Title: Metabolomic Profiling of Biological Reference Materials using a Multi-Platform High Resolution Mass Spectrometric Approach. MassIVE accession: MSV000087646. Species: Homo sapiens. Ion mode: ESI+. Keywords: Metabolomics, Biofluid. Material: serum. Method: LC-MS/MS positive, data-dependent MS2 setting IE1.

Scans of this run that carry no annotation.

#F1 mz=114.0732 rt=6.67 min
{"mz": [72.937, 90.948, 91.057, 108.958, 73.047, 72.081, 68.050, 86.071, 86.060, 55.935, 104.082], "intensity": [999, 660, 304, 186, 71, 70, 40, 21, 14, 13, 10]}

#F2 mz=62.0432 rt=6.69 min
{"mz": [62.043, 54.591], "intensity": [999, 34]}

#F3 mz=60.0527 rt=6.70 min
{"mz": [60.053, 54.006], "intensity": [999, 7]}

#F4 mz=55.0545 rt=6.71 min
{"mz": [55.055, 53.039, 53.003, 51.023, 51.681], "intensity": [999, 374, 175, 17, 11]}

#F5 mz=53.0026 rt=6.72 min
{"mz": [53.003, 51.023, 50.016], "intensity": [999, 26, 6]}

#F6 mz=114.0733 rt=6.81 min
{"mz": [72.937, 90.948, 108.958, 91.057, 73.047, 72.081, 55.935, 68.050], "intensity": [999, 640, 162, 136, 36, 22, 18, 11]}

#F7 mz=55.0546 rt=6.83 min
{"mz": [55.055, 53.039, 53.003, 51.023], "intensity": [999, 327, 170, 21]}

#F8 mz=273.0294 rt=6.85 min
{"mz": [193.097, 256.026, 176.071, 92.082], "intensity": [999, 893, 684, 57]}

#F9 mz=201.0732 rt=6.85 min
{"mz": [201.073, 159.969, 177.957, 127.050, 92.081, 117.853, 141.959, 193.071, 115.087, 56.020, 63.901], "intensity": [999, 177, 107, 103, 83, 60, 60, 59, 52, 51, 51]}

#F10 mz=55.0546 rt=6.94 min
{"mz": [55.055, 53.039, 53.003, 51.023], "intensity": [999, 411, 172, 17]}

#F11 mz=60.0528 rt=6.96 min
{"mz": [60.045, 60.081, 60.053], "intensity": [999, 304, 188]}

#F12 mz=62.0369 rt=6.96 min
{"mz": [62.037, 59.521], "intensity": [999, 172]}

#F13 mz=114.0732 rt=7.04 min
{"mz": [72.937, 90.948, 91.057, 108.958, 72.081, 73.047, 68.050, 55.935, 86.071], "intensity": [999, 625, 198, 151, 45, 43, 16, 13, 12]}

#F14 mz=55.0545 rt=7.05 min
{"mz": [55.055, 53.039, 53.003, 51.023], "intensity": [999, 384, 158, 21]}

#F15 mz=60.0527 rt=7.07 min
{"mz": [60.045, 60.081, 60.053], "intensity": [999, 253, 162]}

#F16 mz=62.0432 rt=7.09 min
{"mz": [62.043, 59.521, 58.253], "intensity": [999, 81, 35]}

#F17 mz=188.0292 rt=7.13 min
{"mz": [188.030, 142.123, 171.055, 86.060, 88.022, 100.076, 112.861], "intensity": [999, 958, 241, 43, 29, 28, 25]}

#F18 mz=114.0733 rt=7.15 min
{"mz": [72.937, 90.948, 91.057, 108.958, 73.047, 72.081, 86.071, 68.050, 55.935], "intensity": [999, 648, 199, 158, 49, 31, 16, 15, 15]}

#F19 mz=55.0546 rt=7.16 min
{"mz": [55.055, 53.039, 53.003, 51.023, 52.833], "intensity": [999, 360, 171, 15, 10]}

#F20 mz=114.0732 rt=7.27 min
{"mz": [72.937, 90.948, 91.057, 108.958, 73.047, 72.081, 55.935, 86.071, 68.050], "intensity": [999, 646, 188, 164, 45, 36, 19, 13, 13]}

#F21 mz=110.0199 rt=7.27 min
{"mz": [105.003, 100.024, 82.065, 87.004, 86.993], "intensity": [999, 543, 531, 333, 251]}

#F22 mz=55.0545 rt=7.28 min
{"mz": [55.055, 53.039, 53.003], "intensity": [999, 363, 193]}

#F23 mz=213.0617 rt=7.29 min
{"mz": [213.060, 140.045, 141.077, 126.066, 169.072, 142.061, 88.076, 83.060, 57.045, 156.040, 94.065, 91.871], "intensity": [999, 543, 510, 492, 482, 330, 229, 112, 82, 75, 54, 48]}

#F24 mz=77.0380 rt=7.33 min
{"mz": [51.023, 77.039, 53.039, 50.015, 55.018], "intensity": [999, 359, 260, 198, 17]}

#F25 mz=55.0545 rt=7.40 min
{"mz": [55.055, 53.039, 53.003], "intensity": [999, 400, 186]}

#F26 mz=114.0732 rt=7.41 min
{"mz": [72.937, 90.948, 91.057, 108.958, 73.047, 72.081, 68.050, 55.935, 86.071], "intensity": [999, 661, 231, 164, 54, 41, 21, 14, 14]}

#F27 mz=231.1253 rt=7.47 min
{"mz": [184.117, 231.125, 167.090, 138.092, 214.099, 185.121, 166.107, 139.068, 185.100, 140.070, 213.115, 139.094, 85.899], "intensity": [999, 373, 116, 49, 34, 31, 19, 17, 15, 14, 13, 13, 11]}

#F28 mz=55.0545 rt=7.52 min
{"mz": [55.055, 53.039, 53.003, 51.023], "intensity": [999, 418, 185, 16]}

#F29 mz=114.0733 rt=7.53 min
{"mz": [72.937, 90.948, 91.057, 108.958, 73.047, 72.081, 86.071, 55.935, 68.050], "intensity": [999, 648, 224, 155, 48, 38, 14, 14, 10]}

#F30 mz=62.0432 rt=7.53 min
{"mz": [62.043, 59.521, 57.982, 53.195], "intensity": [999, 104, 32, 28]}

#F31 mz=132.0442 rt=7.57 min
{"mz": [72.937, 90.948, 113.964, 86.096, 132.044, 122.019, 108.958, 90.903, 99.003, 104.049, 55.935, 125.961, 97.008, 62.929, 90.055, 87.044, 107.951, 126.961, 95.868, 104.008], "intensity": [999, 649, 582, 549, 356, 154, 154, 99, 71, 49, 27, 26, 21, 20, 20, 17, 16, 14, 13, 13]}

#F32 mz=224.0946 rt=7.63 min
{"mz": [110.027, 92.016, 156.998, 199.044, 224.095, 139.982, 201.060, 197.029, 116.966, 159.013, 142.982, 182.029, 97.065, 185.029, 188.073, 72.081, 93.072, 69.070], "intensity": [999, 811, 433, 401, 399, 180, 173, 157, 108, 91, 91, 66, 66, 56, 49, 49, 41, 36]}

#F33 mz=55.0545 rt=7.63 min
{"mz": [55.055, 53.039, 53.003, 51.023, 51.075], "intensity": [999, 387, 166, 14, 8]}

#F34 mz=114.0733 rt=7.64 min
{"mz": [72.937, 90.948, 91.057, 108.958, 73.047, 72.081, 68.050, 86.071, 55.935], "intensity": [999, 675, 277, 169, 70, 41, 21, 17, 13]}

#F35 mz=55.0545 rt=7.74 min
{"mz": [55.055, 53.039, 53.003, 51.023], "intensity": [999, 357, 159, 14]}

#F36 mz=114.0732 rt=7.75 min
{"mz": [72.937, 90.948, 91.057, 108.958, 73.047, 72.081, 55.935, 68.049, 86.071], "intensity": [999, 650, 223, 162, 54, 35, 15, 14, 11]}

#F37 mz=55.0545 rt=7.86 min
{"mz": [55.055, 53.039, 53.003, 51.023], "intensity": [999, 369, 178, 11]}

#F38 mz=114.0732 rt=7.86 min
{"mz": [72.937, 90.948, 91.057, 108.958, 73.047, 72.081, 86.071, 71.029, 55.935, 68.050], "intensity": [999, 610, 268, 157, 60, 43, 15, 13, 13, 12]}

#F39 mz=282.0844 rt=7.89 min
{"mz": [189.051, 236.060, 282.085, 178.064, 134.046, 76.030, 247.048, 264.076, 218.050, 265.058, 235.076, 192.043, 207.063, 161.027, 138.853], "intensity": [999, 195, 128, 120, 90, 67, 65, 55, 54, 48, 45, 39, 31, 27, 24]}

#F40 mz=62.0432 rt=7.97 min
{"mz": [62.043, 59.521, 56.321, 51.751, 52.353], "intensity": [999, 112, 36, 31, 25]}
